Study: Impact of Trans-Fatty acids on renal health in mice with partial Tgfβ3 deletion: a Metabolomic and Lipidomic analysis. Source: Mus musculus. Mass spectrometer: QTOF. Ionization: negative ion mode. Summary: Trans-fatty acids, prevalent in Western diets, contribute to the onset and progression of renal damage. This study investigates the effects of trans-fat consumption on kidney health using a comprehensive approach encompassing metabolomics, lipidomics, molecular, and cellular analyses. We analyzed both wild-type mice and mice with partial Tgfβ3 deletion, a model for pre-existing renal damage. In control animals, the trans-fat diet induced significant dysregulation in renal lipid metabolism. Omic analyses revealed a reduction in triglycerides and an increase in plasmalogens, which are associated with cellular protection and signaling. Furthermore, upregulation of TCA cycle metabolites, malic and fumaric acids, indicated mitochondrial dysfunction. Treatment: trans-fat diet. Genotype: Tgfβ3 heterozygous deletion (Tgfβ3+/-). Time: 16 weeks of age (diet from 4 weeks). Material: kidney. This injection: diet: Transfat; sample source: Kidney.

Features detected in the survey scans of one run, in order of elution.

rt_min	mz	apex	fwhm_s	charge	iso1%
23.21	254.933	1.5e3	59	-	-
23.21	136.863	1.0e3	15	-	-
23.21	152.901	9.5e2	69	-	-
23.23	180.899	1.5e3	12	-	-
23.23	180.915	1.4e3	12	-	-
23.25	143.937	1.1e3	38	-	-
23.25	308.981	1.1e3	34	-	-
23.25	144.924	8.9e2	10	-	-
23.25	213.916	8.9e2	6	-	-
23.25	450.978	8.7e2	38	-	-
23.26	268.983	1.7e3	187	-	-
23.26	1090.937	1.0e3	753	-	-
23.28	160.976	2.5e3	6	-	-
23.28	116.986	1.5e3	25	-	-
23.28	256.894	1.0e3	11	-	-
23.28	1138.921	9.0e2	213	-	-
23.30	229.916	8.8e2	45	-	-
23.30	421.840	8.6e2	11	-	-
23.31	219.967	1.0e3	45	-	-
23.33	724.954	1.6e3	198	-	-
23.35	308.978	1.0e3	13	-	-
23.35	324.992	1.0e3	22	-	-
23.36	1024.944	9.8e2	33	-	-
23.36	310.962	9.4e2	29	-	-
23.36	322.892	9.0e2	9	-	-
23.38	370.002	9.4e2	32	-	-
23.38	217.952	8.8e2	38	-	-
23.40	99.945	1.4e3	61	-	-
23.40	327.184	9.3e2	28	-	-
23.41	295.988	9.3e2	18	-	-
23.43	488.830	1.0e3	52	-	-
23.43	461.882	9.5e2	87	-	-
23.45	322.977	1.4e3	130	-	-
23.45	322.889	1.0e3	24	-	-
23.46	160.989	3.1e3	74	-	-
23.46	89.025	1.0e3	10	-	-
23.51	130.944	2.6e3	271	-	-
23.51	131.969	8.8e2	38	-	-
23.53	262.912	9.7e2	19	-	-
23.55	202.942	1.6e3	10	-	-
23.56	165.979	9.8e2	18	-	-
23.58	231.932	1.1e3	29	-	-
23.60	308.907	9.5e2	8	-	-
23.60	120.991	9.2e2	6	-	-
23.61	324.884	1.1e3	30	-	-
23.61	233.944	9.7e2	30	-	-
23.61	263.871	9.7e2	37	-	-
23.63	158.939	1.0e3	49	-	-
23.63	178.978	9.6e2	11	-	-
23.63	104.956	9.4e2	21	-	-
23.63	375.844	9.1e2	70	-	-
23.66	180.910	1.4e3	9	-	-
23.66	236.928	1.1e3	54	-	-
23.66	222.950	8.9e2	20	-	-
23.68	186.981	9.3e2	8	-	-
23.70	116.986	1.1e3	7	-	-
23.70	354.979	9.6e2	22	-	-
23.71	165.938	9.2e2	12	-	-
23.73	160.977	2.4e3	20	-	-
23.73	188.947	1.1e3	37	-	-
23.80	806.975	9.9e2	49	-	-
23.80	162.839	9.4e2	29	-	-
23.83	474.976	9.6e2	49	-	-
23.85	99.945	1.4e3	24	-	-
23.85	147.011	8.8e2	16	-	-
23.86	328.955	1.1e3	104	-	-
23.88	178.952	1.1e3	114	-	-
23.90	325.906	1.9e3	310	-	-
23.90	134.960	1.0e3	10	-	-
23.90	178.954	9.6e2	11	-	-
23.90	188.933	9.3e2	7	-	-
23.91	172.868	9.2e2	36	-	-
23.95	981.939	8.7e2	49	-	-
23.96	711.837	9.3e2	9	-	-
23.98	152.901	9.0e2	28	-	-
24.00	304.983	9.1e2	20	-	-
24.01	217.952	9.9e2	30	-	-
24.03	188.943	1.1e3	10	-	-
24.03	324.887	1.1e3	27	-	-
24.05	179.903	1.2e3	261	-	-
24.06	219.952	8.8e2	10	-	-
24.11	303.913	1.3e3	505	-	-
24.11	473.285	1.1e3	69	-	-
24.11	119.945	9.2e2	7	-	-
24.13	176.952	2.3e3	330	-	-
24.13	306.917	1.3e3	569	-	-
24.15	306.859	1.2e3	464	-	-
24.15	188.933	1.1e3	11	-	-
24.15	474.975	1.1e3	19	-	-
24.15	165.938	9.6e2	16	-	-
24.15	240.062	9.5e2	52	-	-
24.15	734.825	8.9e2	50	-	-
24.16	135.911	1.9e3	114	-	-
24.18	257.919	2.3e3	365	-	-
24.18	116.986	1.7e3	60	-	-
24.18	219.966	9.7e2	30	-	-
24.20	324.884	1.0e3	11	-	-
24.20	152.903	1.0e3	9	-	-
24.21	424.911	9.6e2	67	-	-
24.23	98.939	1.8e3	599	-	-
24.25	139.006	1.0e3	35	-	-
24.25	174.908	9.9e2	14	-	-
24.25	203.941	9.5e2	25	-	-
24.25	129.867	8.8e2	38	-	-
24.26	135.902	2.4e3	121	-	-
24.28	236.977	9.4e2	14	-	-
24.30	370.002	8.7e2	17	-	-
24.30	89.025	8.7e2	32	-	-
24.31	158.938	9.0e2	11	-	-
24.31	263.869	8.7e2	8	-	-
24.33	412.971	1.0e3	39	-	-
24.35	254.934	1.3e3	12	-	-
24.36	256.894	1.0e3	57	-	-
24.38	143.938	9.4e2	35	-	-
24.40	188.947	1.3e3	25	-	-
24.40	397.227	9.9e2	28	-	-
24.40	182.898	9.4e2	38	-	-
24.41	172.869	1.0e3	19	-	-
24.41	137.900	8.8e2	10	-	-
24.43	319.889	3.0e3	391	-	-
24.43	291.884	9.0e2	34	-	-
24.46	523.850	9.3e2	9	-	-
24.46	170.871	8.7e2	59	-	-
24.48	393.894	2.2e3	315	-	-
24.48	254.929	1.1e3	6	-	-
24.48	290.936	9.1e2	45	-	-
24.50	330.897	1.3e3	143	-	-
24.50	204.955	1.3e3	8	-	-
24.50	270.980	8.9e2	28	-	-
24.50	318.980	8.7e2	14	-	-
24.53	163.978	9.0e2	59	-	-
24.53	421.840	8.9e2	20	-	-
24.55	147.940	1.1e3	106	-	-
24.55	412.972	9.6e2	55	-	-
24.55	254.934	9.3e2	6	-	-
24.58	1144.925	2.6e3	266	1	27
24.60	120.990	8.7e2	31	-	-
24.61	200.941	1.2e3	259	-	-
24.63	322.888	1.1e3	37	-	-
24.65	143.937	1.0e3	14	-	-
24.65	186.980	9.7e2	55	-	-
24.65	129.936	9.1e2	9	-	-
24.66	165.938	1.0e3	11	-	-
24.68	160.986	2.6e3	7	-	-
24.68	1050.938	8.9e2	213	-	-
24.68	228.964	8.9e2	25	-	-
24.70	178.953	1.2e3	14	-	-
24.73	254.932	1.3e3	13	-	-
24.73	398.886	1.2e3	156	-	-
24.75	290.936	1.0e3	72	-	-
24.75	322.892	1.0e3	14	-	-
24.76	225.898	9.2e2	27	-	-
24.85	188.943	1.2e3	11	-	-
24.86	231.931	1.2e3	157	-	-
24.86	147.011	1.0e3	70	-	-
24.88	704.977	9.8e2	161	-	-
24.90	160.977	2.2e3	12	-	-
24.90	213.916	1.0e3	12	-	-
24.90	233.943	9.3e2	27	-	-
24.91	187.942	1.3e3	383	-	-
24.91	574.969	9.4e2	112	-	-
24.93	263.868	8.9e2	14	-	-
24.95	180.900	1.9e3	40	-	-
24.95	308.908	9.2e2	19	-	-
24.95	120.991	9.2e2	19	-	-
24.95	165.938	9.0e2	11	-	-
24.96	99.945	1.4e3	65	-	-
24.98	204.941	2.5e3	169	-	-
24.98	180.913	1.4e3	19	-	-
24.98	131.969	9.3e2	91	-	-
24.98	227.967	8.9e2	27	-	-
25.00	143.937	1.2e3	95	-	-
25.00	219.965	9.9e2	12	-	-
25.00	291.885	9.0e2	15	-	-
25.01	250.145	1.1e3	317	-	-
25.01	134.960	9.8e2	8	-	-
25.01	187.944	9.6e2	9	-	-
25.03	240.062	1.1e3	27	-	-
25.03	322.894	9.2e2	11	-	-
25.05	375.950	1.0e3	9	-	-
25.06	116.987	1.8e3	108	-	-
25.06	254.930	1.0e3	37	-	-
25.06	165.979	1.0e3	119	-	-
25.06	96.939	9.4e2	19	-	-
25.08	254.933	1.2e3	19	-	-
25.08	104.958	1.0e3	43	-	-
25.11	178.951	1.3e3	26	-	-
25.11	322.891	1.2e3	19	-	-
25.11	178.993	9.9e2	69	-	-
25.11	374.986	8.6e2	24	-	-
25.16	1062.924	9.4e2	232	-	-
25.16	172.869	9.3e2	36	-	-
25.18	734.825	9.2e2	104	-	-
25.18	227.968	8.6e2	46	-	-
25.20	105.014	9.1e2	9	-	-
25.21	209.927	1.2e3	444	-	-
25.23	424.983	1.0e3	20	-	-
25.26	135.911	2.0e3	26	-	-
25.30	904.964	1.2e3	645	-	-
25.31	93.910	2.3e3	485	-	-
25.31	330.898	1.1e3	53	-	-
25.33	188.948	1.5e3	41	-	-
25.33	104.955	9.7e2	17	-	-
25.33	188.933	8.9e2	10	-	-
25.35	126.881	3.2e3	489	-	-
25.36	160.989	3.1e3	245	-	-
25.36	294.986	1.4e3	31	-	-
25.36	304.984	1.0e3	147	-	-
25.38	254.933	1.3e3	13	-	-
25.38	138.907	1.2e3	331	-	-
25.38	120.991	8.9e2	14	-	-
25.40	178.976	9.2e2	5	-	-
25.41	246.938	8.8e2	12	-	-
25.43	180.914	1.4e3	27	-	-
25.43	206.942	1.4e3	164	-	-
25.43	219.951	1.0e3	9	-	-
25.43	458.001	8.9e2	17	-	-
25.43	322.887	8.7e2	12	-	-
25.45	188.943	1.1e3	14	-	-
25.45	308.908	9.5e2	51	-	-
25.46	628.964	1.0e3	219	-	-
25.48	322.891	1.2e3	31	-	-
25.48	217.952	9.5e2	164	-	-
25.48	424.984	8.9e2	24	-	-
25.50	507.874	9.1e2	18	-	-
25.50	510.980	9.0e2	63	-	-
25.51	170.871	9.1e2	66	-	-
25.53	946.950	1.1e3	638	-	-
25.53	646.971	1.0e3	77	-	-
25.53	1140.933	9.8e2	402	-	-
25.53	270.979	8.8e2	17	-	-
25.55	654.981	9.9e2	12	-	-
25.55	696.967	9.8e2	145	-	-
25.58	856.951	9.0e2	115	-	-
25.60	180.899	1.7e3	13	-	-
25.60	254.927	9.6e2	10	-	-
25.60	297.901	9.5e2	15	-	-
25.60	660.969	9.0e2	7	-	-
25.61	129.937	1.1e3	155	-	-
25.61	236.977	1.0e3	89	-	-
25.61	263.869	9.3e2	28	-	-
25.61	676.967	8.9e2	80	-	-
25.61	291.884	8.6e2	33	-	-
25.63	473.285	1.5e3	168	-	-
25.63	806.976	1.1e3	181	-	-
25.63	678.961	9.8e2	195	-	-
25.63	186.980	9.7e2	132	-	-
25.65	776.960	1.0e3	530	-	-
25.65	876.952	9.3e2	178	-	-
25.66	248.937	1.0e3	9	-	-
25.66	134.960	9.5e2	25	-	-
25.66	412.973	8.9e2	21	-	-
25.68	430.927	1.0e3	21	-	-
25.68	792.858	9.1e2	75	-	-
25.68	460.984	8.7e2	15	-	-
25.70	398.886	1.2e3	113	-	-
25.70	260.915	9.3e2	19	-	-
25.71	178.952	1.2e3	39	-	-
25.71	322.896	1.0e3	14	-	-
25.75	135.911	1.9e3	15	-	-
25.75	99.945	1.5e3	25	-	-
25.75	225.897	9.8e2	13	-	-
25.76	294.987	1.4e3	18	-	-
25.76	188.948	1.2e3	10	-	-
25.78	236.929	1.1e3	83	-	-
25.78	219.966	8.9e2	21	-	-
25.80	218.869	1.6e3	432	-	-
25.80	532.017	9.8e2	13	-	-
25.81	272.962	8.7e2	12	-	-
25.85	327.184	1.2e3	69	-	-
25.85	299.934	1.1e3	14	-	-
25.86	182.898	9.3e2	47	-	-
25.86	119.946	9.1e2	61	-	-
25.88	204.942	2.6e3	104	-	-
25.88	728.958	9.6e2	139	-	-
25.90	213.016	9.8e2	24	-	-
25.90	246.937	9.1e2	57	-	-
25.91	131.969	1.1e3	29	-	-
25.93	151.897	1.2e3	195	-	-
25.93	124.934	8.8e2	15	-	-
25.95	94.920	1.2e3	189	-	-
25.95	826.956	1.1e3	379	-	-
25.95	152.901	9.6e2	36	-	-
25.95	624.961	9.2e2	7	-	-
25.95	248.937	9.1e2	12	-	-
25.96	95.953	1.1e3	362	-	-
25.96	412.969	1.1e3	39	-	-
25.96	1112.920	8.9e2	12	-	-
26.00	188.945	1.2e3	25	-	-
26.00	264.999	9.0e2	26	-	-
26.01	160.977	2.9e3	86	-	-
26.01	178.952	1.4e3	90	-	-
26.03	922.938	1.5e3	396	-	-
26.03	235.999	1.4e3	623	-	-
26.03	104.958	1.2e3	80	-	-
26.03	266.151	1.2e3	269	-	-
26.03	371.900	1.0e3	175	-	-
26.03	240.062	9.4e2	40	-	-
26.03	148.917	8.7e2	13	-	-
26.05	974.935	1.2e3	802	-	-
26.05	254.930	1.1e3	22	-	-
26.05	147.940	9.3e2	28	-	-
26.05	103.950	9.1e2	22	-	-
26.05	1049.935	8.9e2	83	-	-
26.06	139.006	9.0e2	99	-	-
26.06	375.844	8.9e2	133	-	-
26.08	256.894	1.1e3	86	-	-
26.08	424.982	9.4e2	13	-	-
26.08	626.968	9.1e2	19	-	-
26.08	123.005	8.8e2	15	-	-
26.08	560.976	8.7e2	66	-	-
26.10	180.900	1.6e3	14	-	-
26.10	439.889	1.2e3	409	-	-
26.11	269.131	1.3e3	339	-	-
26.11	1024.941	1.3e3	155	-	-
26.13	222.950	1.0e3	112	-	-
26.15	219.952	9.2e2	9	-	-
26.16	324.886	1.2e3	106	-	-
26.18	294.987	1.5e3	26	-	-
26.18	299.934	1.2e3	52	-	-
26.20	233.944	9.3e2	6	-	-
26.21	99.945	1.5e3	390	-	-
26.21	89.025	9.1e2	22	-	-
26.23	254.930	1.0e3	6	-	-
26.25	90.905	1.7e3	200	-	-
26.25	188.948	1.3e3	25	-	-
26.26	248.904	1.1e3	28	-	-
26.26	328.955	9.7e2	41	-	-
26.30	510.980	1.0e3	76	-	-
26.30	178.992	1.0e3	24	-	-
26.30	1065.991	9.0e2	36	-	-
26.31	254.933	1.3e3	25	-	-
26.31	640.965	8.7e2	29	-	-
26.33	462.878	1.3e3	271	-	-
26.35	202.940	2.2e3	219	-	-
26.35	290.936	1.1e3	29	-	-
26.35	203.942	1.1e3	36	-	-
26.35	229.916	9.3e2	49	-	-
26.36	308.908	9.4e2	13	-	-
26.38	341.109	1.7e3	480	-	-
26.38	180.914	1.3e3	13	-	-
26.38	1054.955	1.1e3	566	-	-
26.38	318.980	9.9e2	225	-	-
26.40	756.958	8.7e2	18	-	-
26.41	180.900	1.7e3	15	-	-
26.41	236.977	9.3e2	31	-	-
26.43	362.942	2.1e3	623	-	-
26.45	178.977	1.1e3	26	-	-
26.45	411.880	9.5e2	97	-	-
26.46	174.997	1.2e3	232	-	-
26.46	340.204	1.1e3	279	-	-
26.46	412.975	9.8e2	15	-	-
26.48	164.895	2.3e3	273	-	-
26.48	896.953	1.4e3	615	-	-
26.48	199.900	9.1e2	13	-	-
26.48	264.999	9.0e2	50	-	-
26.50	135.903	2.9e3	458	-	-
26.50	1024.931	9.8e2	12	-	-
26.51	297.901	8.6e2	8	-	-
26.53	638.953	2.6e3	467	-	-
26.53	379.156	9.4e2	22	-	-
26.55	188.947	1.4e3	64	-	-
26.55	294.985	1.3e3	4	-	-
26.55	1004.958	1.1e3	567	-	-
26.55	173.909	9.0e2	8	-	-
26.56	160.976	2.4e3	40	-	-
26.56	643.849	9.2e2	153	-	-
26.58	738.946	3.1e3	552	-	-
26.58	180.900	1.8e3	6	-	-
26.58	488.965	1.3e3	413	-	-
26.58	165.979	9.7e2	94	-	-
26.58	147.011	9.6e2	67	-	-
26.60	182.898	1.0e3	29	-	-
26.61	213.915	1.0e3	18	-	-
26.61	105.014	9.9e2	9	-	-
26.61	89.025	8.9e2	14	-	-
26.63	152.900	1.1e3	69	-	-
26.66	290.935	1.0e3	53	-	-
26.66	228.964	9.8e2	15	-	-
26.68	532.017	9.9e2	40	-	-
26.68	430.927	9.6e2	34	-	-
26.70	308.909	1.0e3	76	-	-
26.71	207.920	9.1e2	26	-	-
26.71	942.942	8.9e2	39	-	-
26.73	427.858	8.8e2	41	-	-
26.75	231.932	1.2e3	96	-	-
26.75	188.932	9.7e2	7	-	-
26.76	324.885	1.4e3	38	-	-
26.76	203.941	1.1e3	86	-	-
26.76	372.974	9.6e2	39	-	-
26.76	906.947	8.8e2	8	-	-
26.78	371.901	1.1e3	43	-	-
26.78	272.960	9.2e2	65	-	-
26.80	322.890	1.1e3	55	-	-
26.80	233.935	9.3e2	9	-	-
26.80	270.978	9.1e2	46	-	-
26.80	139.006	8.9e2	66	-	-
26.81	588.957	2.2e3	434	-	-
26.81	145.896	1.6e3	393	-	-
26.81	262.912	1.2e3	22	-	-
